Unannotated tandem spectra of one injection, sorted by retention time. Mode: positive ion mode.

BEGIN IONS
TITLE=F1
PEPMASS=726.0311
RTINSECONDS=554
117.092 801
157.124 365
175.135 594
186.127 401
233.179 405
313.202 292
389.256 675
447.299 793
505.340 626
563.386 595
621.425 596
679.470 372
723.401 999
724.406 494
END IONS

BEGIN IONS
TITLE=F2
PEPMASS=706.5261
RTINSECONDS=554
87.046 430
99.082 305
108.088 784
115.077 490
117.093 999
137.108 252
157.124 498
166.130 136
175.135 834
233.178 401
365.139 643
651.346 127
702.960 151
703.474 175
END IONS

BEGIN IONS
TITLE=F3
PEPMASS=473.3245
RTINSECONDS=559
105.035 93
149.061 342
150.064 32
249.070 170
305.133 516
306.136 95
307.266 192
308.268 54
361.197 999
362.199 261
363.200 31
417.260 285
418.262 67
473.323 55
END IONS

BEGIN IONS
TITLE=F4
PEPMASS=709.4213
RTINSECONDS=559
87.046 29
108.088 30
117.092 42
175.136 28
365.141 162
577.269 23
579.282 31
651.342 80
653.359 77
654.359 23
706.481 41
706.981 59
707.406 545
709.421 999
END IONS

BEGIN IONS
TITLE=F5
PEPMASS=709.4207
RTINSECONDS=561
87.047 125
115.077 95
117.093 70
157.125 59
365.140 634
366.143 123
577.269 53
651.347 99
653.359 81
706.482 95
706.973 68
707.409 799
707.492 151
709.422 999
END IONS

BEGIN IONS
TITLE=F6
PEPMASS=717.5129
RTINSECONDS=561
99.082 103
115.076 296
117.093 149
262.256 340
445.279 96
447.296 108
503.323 95
505.336 115
516.483 105
713.986 999
714.487 840
714.987 416
715.483 135
715.539 113
END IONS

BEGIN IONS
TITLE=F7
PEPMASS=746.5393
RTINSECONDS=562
115.077 275
117.093 999
157.105 340
157.123 292
175.134 737
186.126 244
233.176 415
389.256 571
447.300 639
505.339 547
563.383 373
621.427 448
679.469 308
680.472 263
END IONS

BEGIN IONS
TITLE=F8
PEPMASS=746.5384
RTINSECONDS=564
115.077 253
117.093 999
157.105 310
157.123 292
175.134 713
186.127 255
233.177 374
389.254 631
447.298 735
505.340 590
563.385 469
621.424 445
679.467 322
737.511 318
END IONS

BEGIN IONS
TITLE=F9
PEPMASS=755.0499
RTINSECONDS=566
117.092 931
157.106 401
157.123 339
175.134 648
184.075 427
186.126 472
233.177 330
389.255 752
447.296 999
505.340 776
563.381 752
621.424 688
679.467 469
737.512 397
END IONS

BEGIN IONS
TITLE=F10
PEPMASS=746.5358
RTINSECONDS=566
99.082 244
115.076 397
117.092 999
157.106 280
157.123 314
175.134 588
233.177 323
389.254 646
447.296 713
505.338 646
563.381 550
621.423 466
679.467 393
737.508 281
END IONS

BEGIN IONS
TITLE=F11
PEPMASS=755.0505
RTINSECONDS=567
115.076 400
117.092 833
157.106 472
175.134 879
184.075 719
186.126 513
233.177 454
389.252 759
447.296 999
505.339 771
563.382 787
621.425 681
679.466 515
737.509 462
END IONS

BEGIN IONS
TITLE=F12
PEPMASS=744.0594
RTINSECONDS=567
115.077 590
117.092 936
157.106 307
157.124 379
175.135 860
233.175 484
331.212 418
389.254 791
447.296 999
505.340 809
563.381 752
621.424 582
679.468 534
737.510 418
END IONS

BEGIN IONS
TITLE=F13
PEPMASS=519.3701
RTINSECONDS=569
119.088 12
149.061 30
163.076 12
211.093 64
225.111 999
226.114 112
227.116 15
262.255 15
317.249 48
385.313 13
429.374 16
467.340 18
517.392 149
519.370 120
END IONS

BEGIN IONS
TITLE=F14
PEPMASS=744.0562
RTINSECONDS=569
115.076 999
117.092 883
157.125 518
175.134 907
233.175 526
389.252 743
445.281 289
447.296 730
505.337 546
563.384 473
621.425 453
679.464 417
737.511 435
742.505 404
END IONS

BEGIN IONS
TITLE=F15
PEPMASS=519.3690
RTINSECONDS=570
211.094 65
225.111 999
226.115 107
317.249 40
517.390 213
519.370 217
END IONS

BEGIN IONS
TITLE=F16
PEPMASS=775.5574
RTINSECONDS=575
117.093 999
157.104 359
157.123 339
175.135 829
186.124 294
233.176 526
331.213 321
389.256 525
447.297 712
505.339 722
563.381 511
621.426 556
679.468 471
737.508 350
END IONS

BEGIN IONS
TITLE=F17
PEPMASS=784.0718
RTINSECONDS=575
117.092 894
175.134 826
184.075 617
186.127 550
233.176 448
337.107 858
389.255 728
447.297 865
471.311 999
505.339 747
563.379 616
621.422 641
679.467 638
737.510 444
END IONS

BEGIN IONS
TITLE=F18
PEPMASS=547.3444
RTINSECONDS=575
149.059 51
268.194 153
337.110 95
494.013 49
545.418 211
547.344 999
END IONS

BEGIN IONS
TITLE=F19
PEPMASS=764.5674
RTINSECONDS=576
87.046 234
99.082 233
108.088 448
115.076 299
117.092 549
137.109 266
157.124 303
166.129 128
175.135 584
184.074 999
185.078 99
233.178 337
291.220 88
761.593 103
END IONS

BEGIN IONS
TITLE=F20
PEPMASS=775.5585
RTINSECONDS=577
115.077 309
117.092 999
157.106 331
157.124 419
175.134 833
186.126 294
233.176 401
389.255 677
447.297 824
505.341 750
563.381 658
621.425 541
679.466 411
737.512 390
END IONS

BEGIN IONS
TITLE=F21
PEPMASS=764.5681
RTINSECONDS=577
87.046 439
99.082 304
108.087 946
115.077 379
117.093 999
137.108 450
157.124 521
175.134 800
184.075 870
185.079 150
233.177 330
291.218 187
309.231 122
367.275 117
END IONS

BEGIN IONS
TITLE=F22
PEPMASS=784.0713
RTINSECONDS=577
117.092 699
157.122 276
175.134 567
186.126 363
233.178 363
337.108 715
389.256 531
447.296 679
471.312 999
505.339 629
563.383 644
621.424 539
679.468 406
737.511 310
END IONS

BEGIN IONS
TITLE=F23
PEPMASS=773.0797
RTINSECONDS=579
115.077 424
117.093 999
157.124 405
175.134 876
186.126 339
233.176 473
331.212 300
389.255 772
447.297 904
505.339 847
563.383 725
621.425 592
679.465 523
737.510 417
END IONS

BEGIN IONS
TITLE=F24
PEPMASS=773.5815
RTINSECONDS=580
99.082 319
115.076 475
117.092 999
157.106 320
157.123 354
175.135 656
233.177 412
389.255 657
447.297 842
505.339 767
563.382 646
621.424 677
679.466 512
737.512 338
END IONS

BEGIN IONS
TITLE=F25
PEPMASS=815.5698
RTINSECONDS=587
117.092 64
175.134 53
186.125 36
233.176 24
331.211 22
389.253 60
447.295 54
505.338 60
563.383 48
621.424 50
679.465 41
737.514 41
795.551 24
815.569 999
END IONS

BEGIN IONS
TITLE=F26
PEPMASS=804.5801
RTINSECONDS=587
115.077 366
117.092 999
157.109 289
157.123 433
175.134 825
186.126 351
233.177 498
389.255 644
447.298 837
505.337 705
563.381 577
621.422 504
679.465 412
737.508 443
END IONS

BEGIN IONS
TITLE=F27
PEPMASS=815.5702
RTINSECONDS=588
117.092 51
157.106 23
157.123 22
175.133 38
186.126 33
389.255 51
447.297 54
505.339 65
563.382 56
621.423 55
679.465 47
737.506 34
795.547 29
815.570 999
END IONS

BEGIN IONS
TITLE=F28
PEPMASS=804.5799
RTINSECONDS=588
115.077 356
117.092 999
157.105 307
157.123 459
175.134 808
186.125 350
233.177 422
389.253 539
447.297 834
505.338 583
563.380 593
621.423 584
679.465 448
737.508 419
END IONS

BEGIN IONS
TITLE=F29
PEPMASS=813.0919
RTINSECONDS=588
117.093 786
157.104 376
157.123 401
175.134 831
186.126 572
215.147 309
233.176 489
389.254 581
447.295 939
505.339 999
563.381 838
621.424 811
679.466 624
737.508 493
END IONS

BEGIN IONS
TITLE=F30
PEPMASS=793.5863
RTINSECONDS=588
87.045 386
99.081 400
108.087 817
115.077 474
117.093 979
118.096 134
137.108 404
157.123 553
166.129 256
175.135 999
233.176 554
291.219 237
425.312 128
483.358 129
END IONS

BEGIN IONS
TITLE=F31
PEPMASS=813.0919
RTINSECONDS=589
99.082 373
117.092 887
157.123 432
175.134 736
186.126 654
233.178 550
389.255 820
447.296 863
505.340 999
563.382 912
621.424 859
679.468 793
737.510 604
795.549 497
END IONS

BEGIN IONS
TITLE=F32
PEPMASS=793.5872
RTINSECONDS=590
87.046 397
99.082 199
101.098 135
108.087 789
115.076 399
117.092 999
137.109 347
157.124 483
166.130 216
175.134 847
176.138 149
233.177 311
309.229 130
367.272 172
END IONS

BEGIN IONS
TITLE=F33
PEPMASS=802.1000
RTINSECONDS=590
115.077 482
117.092 999
157.107 317
157.123 455
175.135 866
186.126 365
233.176 486
389.254 772
447.296 888
505.340 757
563.383 736
621.425 560
679.466 558
737.510 494
END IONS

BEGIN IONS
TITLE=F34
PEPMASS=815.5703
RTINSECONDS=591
117.092 42
157.104 25
175.135 30
186.126 32
389.255 44
447.297 65
505.338 54
563.382 47
621.425 44
622.430 23
679.465 41
737.509 31
795.552 28
815.570 999
END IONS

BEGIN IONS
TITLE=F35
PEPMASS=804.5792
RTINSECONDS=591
115.076 482
117.092 999
157.106 368
157.123 470
175.134 986
186.126 390
233.177 550
389.255 763
447.296 754
505.339 714
563.383 718
621.423 718
679.466 506
737.508 449
END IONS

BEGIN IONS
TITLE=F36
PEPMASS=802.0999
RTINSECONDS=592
115.077 497
117.092 999
157.123 450
175.135 832
186.125 365
233.177 444
389.254 851
447.297 936
505.339 774
563.382 679
621.425 701
679.466 607
737.508 463
795.550 327
END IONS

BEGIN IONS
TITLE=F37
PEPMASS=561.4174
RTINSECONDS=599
83.087 14
165.128 14
262.253 31
264.270 13
275.124 39
277.222 17
280.263 26
282.282 24
310.313 26
389.258 16
447.292 22
559.401 71
561.416 999
END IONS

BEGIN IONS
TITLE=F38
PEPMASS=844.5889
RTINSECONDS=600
117.092 62
175.133 45
186.124 41
215.146 33
313.202 29
389.254 49
447.294 63
505.338 55
563.379 62
621.424 69
679.466 62
737.506 43
795.552 38
844.590 999
END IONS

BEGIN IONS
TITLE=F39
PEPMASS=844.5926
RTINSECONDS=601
117.092 67
157.124 36
175.134 54
186.126 55
215.148 31
389.255 65
447.294 64
505.338 84
563.383 59
621.424 50
679.467 67
737.509 49
795.554 42
844.589 999
END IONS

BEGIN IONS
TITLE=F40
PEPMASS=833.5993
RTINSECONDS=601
115.077 363
117.092 999
157.105 356
157.123 547
175.134 992
233.176 432
389.255 679
447.297 631
505.339 650
563.380 532
621.423 502
679.465 502
737.508 367
795.548 315
END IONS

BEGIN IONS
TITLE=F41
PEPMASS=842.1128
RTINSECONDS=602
117.092 947
157.107 455
157.123 538
175.134 988
186.125 827
233.175 646
389.255 805
447.297 999
505.339 815
563.381 950
621.424 724
679.465 785
737.511 784
795.547 460
END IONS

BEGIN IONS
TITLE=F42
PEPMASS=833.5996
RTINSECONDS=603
99.082 291
108.088 281
115.076 367
117.092 999
157.123 471
175.134 875
233.176 475
389.253 573
447.297 731
505.339 547
563.380 565
621.424 512
679.466 440
737.508 386
END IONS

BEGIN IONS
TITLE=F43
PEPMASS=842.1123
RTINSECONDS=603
99.082 425
117.092 999
157.121 423
175.134 844
186.126 559
233.176 521
389.254 704
447.292 869
505.339 790
563.379 882
621.424 877
679.464 687
680.466 383
737.506 552
END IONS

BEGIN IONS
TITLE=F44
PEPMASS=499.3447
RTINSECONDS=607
105.034 82
121.099 49
159.094 117
160.079 306
163.076 85
177.105 158
323.296 147
496.581 74
499.343 999
END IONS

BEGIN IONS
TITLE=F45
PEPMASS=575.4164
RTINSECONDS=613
87.045 641
99.081 383
108.088 799
115.076 399
117.092 999
137.108 289
157.123 718
166.129 268
175.136 898
233.175 388
389.254 632
447.296 763
505.336 601
573.442 267
END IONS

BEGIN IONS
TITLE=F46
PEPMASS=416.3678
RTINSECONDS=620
122.074 27
123.083 19
150.068 248
151.076 999
152.081 167
153.085 17
163.077 23
163.113 15
164.085 18
177.093 61
191.108 250
192.112 33
205.125 27
416.368 349
END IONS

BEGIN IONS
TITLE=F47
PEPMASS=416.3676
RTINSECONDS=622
122.074 26
123.082 32
135.081 18
150.069 253
151.076 999
152.081 145
163.076 17
164.083 28
165.092 16
177.092 52
191.108 198
192.111 23
205.122 20
416.369 290
END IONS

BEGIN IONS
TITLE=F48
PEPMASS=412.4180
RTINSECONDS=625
97.104 51
111.117 67
121.103 48
122.076 50
135.119 94
149.135 49
150.069 216
151.077 999
152.084 120
177.093 64
191.108 199
205.126 46
394.407 98
412.419 57
END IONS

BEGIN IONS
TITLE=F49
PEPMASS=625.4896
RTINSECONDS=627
351.962 20
393.974 43
413.981 21
415.979 19
423.369 45
424.370 20
455.991 29
476.000 37
477.993 35
540.013 126
541.017 37
558.026 49
622.035 999
623.039 252
END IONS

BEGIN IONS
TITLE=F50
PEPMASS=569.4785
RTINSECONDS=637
149.062 54
261.152 46
429.370 37
567.466 169
569.481 999
END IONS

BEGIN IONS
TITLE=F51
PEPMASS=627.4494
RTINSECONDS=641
117.092 323
155.081 298
174.074 594
203.095 256
232.115 540
261.136 344
317.176 497
389.255 382
447.296 596
505.334 269
563.377 350
621.421 368
624.039 999
625.506 472
END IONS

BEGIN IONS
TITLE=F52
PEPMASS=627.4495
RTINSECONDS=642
117.092 368
174.074 411
203.095 574
232.117 499
261.137 358
317.174 455
389.255 376
447.295 520
467.315 312
505.338 569
563.381 553
621.424 503
624.038 999
625.507 729
END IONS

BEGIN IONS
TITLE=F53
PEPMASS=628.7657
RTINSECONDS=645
117.092 84
155.080 88
174.073 124
203.095 103
232.115 100
233.113 80
249.062 90
389.252 71
409.271 71
447.293 151
505.337 145
563.376 92
621.426 95
628.766 999
END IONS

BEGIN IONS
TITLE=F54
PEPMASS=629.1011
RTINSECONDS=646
155.080 83
174.073 145
175.070 86
203.093 178
232.114 114
249.063 87
319.187 112
365.151 72
389.254 88
447.299 158
505.336 124
563.380 113
621.423 119
629.100 999
END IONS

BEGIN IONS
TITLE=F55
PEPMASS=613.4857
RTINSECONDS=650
108.089 26
115.075 14
117.092 30
137.111 14
166.131 14
175.133 20
333.240 51
334.246 14
411.273 16
411.364 999
412.367 319
413.379 49
447.289 23
613.483 133
END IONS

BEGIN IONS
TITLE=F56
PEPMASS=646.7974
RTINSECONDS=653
115.077 510
117.092 632
175.136 564
337.105 660
380.252 670
389.254 806
409.270 710
438.290 569
447.295 989
467.313 618
496.337 507
505.338 999
563.380 858
621.417 678
END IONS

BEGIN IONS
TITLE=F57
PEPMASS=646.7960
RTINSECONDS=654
117.093 629
175.135 606
232.113 614
313.200 536
337.106 556
380.249 665
389.251 763
409.269 844
438.295 715
447.298 925
496.335 488
505.338 950
563.379 957
621.421 999
END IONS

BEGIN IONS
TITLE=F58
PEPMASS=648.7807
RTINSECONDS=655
117.093 86
174.073 132
175.133 90
313.198 86
337.106 192
380.247 93
389.251 170
409.270 133
438.291 123
447.295 141
505.339 162
563.377 134
621.421 157
648.781 999
END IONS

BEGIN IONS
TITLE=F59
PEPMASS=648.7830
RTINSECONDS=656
117.093 114
175.135 119
337.106 123
371.245 107
380.250 114
389.252 185
409.271 115
438.292 133
447.293 170
467.316 124
505.338 158
563.380 155
621.421 237
648.782 999
END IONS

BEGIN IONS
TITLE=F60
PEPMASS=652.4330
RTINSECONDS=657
174.074 198
203.095 228
247.047 159
249.063 182
307.104 247
337.107 552
365.147 202
505.336 229
539.280 166
563.377 201
621.421 248
648.782 999
649.120 963
649.451 443
END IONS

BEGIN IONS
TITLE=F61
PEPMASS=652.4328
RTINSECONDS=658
174.072 353
203.093 276
232.116 263
247.047 162
249.062 253
307.104 231
337.106 593
338.108 160
563.380 196
621.428 279
648.781 832
649.115 999
649.451 305
649.785 233
END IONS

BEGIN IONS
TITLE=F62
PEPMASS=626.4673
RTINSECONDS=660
87.046 45
108.088 25
115.077 33
117.091 90
175.133 47
347.258 25
479.000 28
540.007 31
541.014 121
542.014 25
559.022 36
622.030 44
623.034 999
624.039 230
END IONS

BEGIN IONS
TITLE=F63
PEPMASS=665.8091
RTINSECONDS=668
117.092 353
175.133 390
380.249 310
389.251 719
409.274 381
438.291 343
447.297 999
467.311 386
496.333 453
505.334 503
563.380 499
564.380 321
621.418 659
663.473 318
END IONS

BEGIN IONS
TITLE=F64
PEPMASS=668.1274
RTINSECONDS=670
117.092 143
203.093 88
313.200 78
389.254 184
409.269 155
438.293 185
438.791 84
447.297 208
467.314 204
496.335 90
505.339 144
563.380 154
621.422 155
668.130 999
END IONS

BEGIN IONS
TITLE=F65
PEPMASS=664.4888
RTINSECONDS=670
117.092 584
157.104 375
175.133 574
380.246 332
389.252 758
409.270 674
438.289 521
447.295 999
467.317 693
467.815 352
505.337 500
525.359 387
563.377 554
621.420 630
END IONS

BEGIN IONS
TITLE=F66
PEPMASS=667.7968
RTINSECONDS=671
117.092 92
186.124 59
389.253 98
409.271 100
438.290 82
438.791 56
447.294 117
467.310 121
496.333 71
505.336 97
525.354 61
563.380 95
621.422 88
667.796 999
END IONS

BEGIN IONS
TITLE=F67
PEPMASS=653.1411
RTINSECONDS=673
108.087 149
115.076 57
117.092 134
137.109 82
157.122 82
166.129 72
175.135 131
233.174 93
337.107 999
338.111 144
389.253 59
447.300 90
563.380 84
621.429 64
END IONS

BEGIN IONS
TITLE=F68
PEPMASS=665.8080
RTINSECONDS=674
117.093 649
157.122 406
175.133 631
186.126 360
380.246 351
389.252 580
409.269 488
438.292 565
447.295 999
467.314 570
505.336 729
525.357 366
563.383 545
621.423 711
END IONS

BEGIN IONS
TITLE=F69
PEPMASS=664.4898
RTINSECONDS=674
117.091 699
175.134 474
380.250 381
389.254 848
409.272 726
409.772 413
438.294 620
438.793 387
447.295 999
467.313 664
496.337 425
505.336 812
563.380 689
621.421 756
END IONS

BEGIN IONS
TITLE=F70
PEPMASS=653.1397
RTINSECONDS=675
87.046 94
108.087 180
115.077 75
117.092 146
137.108 110
157.124 82
175.135 179
233.176 71
337.107 999
338.109 154
389.251 76
447.295 71
505.338 67
563.377 82
END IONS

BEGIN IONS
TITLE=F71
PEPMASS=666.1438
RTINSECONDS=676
117.092 743
313.200 590
380.247 772
389.252 919
409.268 883
438.291 871
438.791 525
447.295 840
467.314 761
467.814 486
496.336 558
505.338 845
563.379 800
621.422 999
END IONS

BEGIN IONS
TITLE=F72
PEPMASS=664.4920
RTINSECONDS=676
117.092 749
175.134 699
233.178 466
380.247 626
389.254 908
409.270 761
409.772 432
438.293 739
447.296 999
467.313 654
496.335 487
505.335 904
563.379 820
621.421 926
END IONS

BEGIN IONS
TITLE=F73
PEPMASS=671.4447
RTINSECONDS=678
155.079 59
174.072 151
203.097 58
232.114 62
249.064 97
261.137 74
307.108 58
365.148 73
505.334 64
667.794 776
668.128 999
668.464 659
668.799 253
669.129 67
END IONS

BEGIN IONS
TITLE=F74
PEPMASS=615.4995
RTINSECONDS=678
115.965 45
333.241 217
334.243 46
613.489 68
615.499 999
END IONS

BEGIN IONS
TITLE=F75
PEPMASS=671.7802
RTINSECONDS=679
155.082 141
174.072 153
203.093 136
209.032 142
232.116 120
249.064 198
307.106 151
365.147 130
505.337 145
621.422 143
667.791 108
668.133 999
668.461 853
668.800 354
END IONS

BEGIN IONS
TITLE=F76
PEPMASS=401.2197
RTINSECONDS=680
147.118 256
191.145 237
248.072 220
250.068 125
264.103 169
271.107 108
324.652 242
344.663 199
352.681 999
353.181 412
353.679 328
354.179 222
354.684 109
399.311 472
END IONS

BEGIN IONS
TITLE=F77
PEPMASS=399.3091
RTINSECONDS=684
147.119 70
264.102 50
352.681 186
353.179 92
397.305 38
399.310 999
END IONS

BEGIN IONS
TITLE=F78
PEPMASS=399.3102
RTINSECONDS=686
117.962 58
352.679 54
353.679 124
399.310 999
END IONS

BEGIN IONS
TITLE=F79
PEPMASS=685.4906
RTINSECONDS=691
117.090 819
175.133 600
313.199 611
351.225 442
389.251 571
409.273 814
438.288 558
447.295 999
467.314 671
496.336 455
505.337 897
563.378 644
621.418 573
679.467 779
END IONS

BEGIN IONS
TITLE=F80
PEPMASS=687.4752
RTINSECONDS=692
117.091 156
380.241 110
389.252 126
409.269 136
438.293 175
438.793 146
447.297 195
467.314 194
505.341 109
525.356 106
563.381 99
621.424 126
679.464 203
687.477 999
END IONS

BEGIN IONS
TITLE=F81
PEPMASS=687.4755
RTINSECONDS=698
203.093 98
351.227 70
389.251 115
409.267 88
438.298 74
447.294 135
467.815 68
496.332 125
505.335 107
563.382 69
621.422 145
679.466 113
680.467 75
687.475 999
END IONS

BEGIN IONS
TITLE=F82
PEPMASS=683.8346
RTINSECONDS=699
117.092 739
313.201 378
380.248 614
389.251 461
409.272 999
438.292 953
447.295 757
467.307 526
496.333 400
496.837 383
505.335 720
563.381 526
621.421 722
679.464 616
END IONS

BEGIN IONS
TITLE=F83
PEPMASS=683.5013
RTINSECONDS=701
117.091 999
175.134 780
365.136 551
409.266 535
429.285 619
438.292 738
438.792 524
447.294 780
467.314 680
467.814 482
496.336 556
505.343 496
621.427 796
679.464 678
END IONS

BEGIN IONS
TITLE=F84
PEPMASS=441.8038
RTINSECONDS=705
179.071 999
259.034 999
333.107 944
389.172 799
END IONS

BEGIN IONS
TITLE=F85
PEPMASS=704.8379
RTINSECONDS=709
117.093 326
175.132 393
233.178 356
365.138 999
380.244 321
389.251 455
409.270 517
438.284 316
447.291 373
467.315 631
496.335 380
505.335 326
563.380 345
679.461 594
END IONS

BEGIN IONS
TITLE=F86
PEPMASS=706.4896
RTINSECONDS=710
117.091 56
365.137 149
380.249 73
389.252 70
409.272 73
438.290 80
447.298 89
467.316 70
467.814 53
505.340 65
563.379 86
621.423 78
679.465 79
706.489 999
END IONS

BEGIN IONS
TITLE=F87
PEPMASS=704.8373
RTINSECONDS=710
117.093 513
365.138 999
380.251 393
380.752 407
389.253 571
409.271 483
438.289 597
447.293 747
467.313 489
496.336 716
505.336 551
525.352 449
621.422 507
679.465 455
END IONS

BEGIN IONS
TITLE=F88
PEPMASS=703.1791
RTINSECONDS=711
117.092 555
175.135 601
313.201 486
365.138 507
380.248 715
389.254 805
409.267 719
438.290 827
447.294 702
496.333 999
505.332 599
563.380 589
621.422 607
679.467 908
END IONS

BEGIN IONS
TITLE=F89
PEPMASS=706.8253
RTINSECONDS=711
117.092 102
365.139 196
380.249 77
389.254 111
409.269 162
438.288 125
447.291 132
467.311 125
496.333 73
505.335 93
563.374 128
621.423 117
679.463 124
706.824 999
END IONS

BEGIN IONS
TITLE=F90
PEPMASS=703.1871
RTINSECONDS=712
117.090 582
365.136 664
371.243 515
389.254 909
409.269 715
438.293 870
447.296 995
467.311 999
496.334 677
505.334 851
525.353 604
563.376 839
621.419 756
679.468 837
END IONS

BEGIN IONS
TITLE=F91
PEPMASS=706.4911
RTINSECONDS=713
117.091 59
365.138 98
380.249 60
409.272 83
438.290 76
447.298 81
467.309 94
496.331 74
505.339 68
525.354 55
563.381 59
621.422 71
679.458 82
706.491 999
END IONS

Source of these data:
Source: Homo sapiens
Acquired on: maXis
Preparation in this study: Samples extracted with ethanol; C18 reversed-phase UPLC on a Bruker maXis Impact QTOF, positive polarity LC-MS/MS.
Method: C18 RP-UPLC maXis Impact positive mode
Clinical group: healthy late preterm infant
Material: feces
Keywords: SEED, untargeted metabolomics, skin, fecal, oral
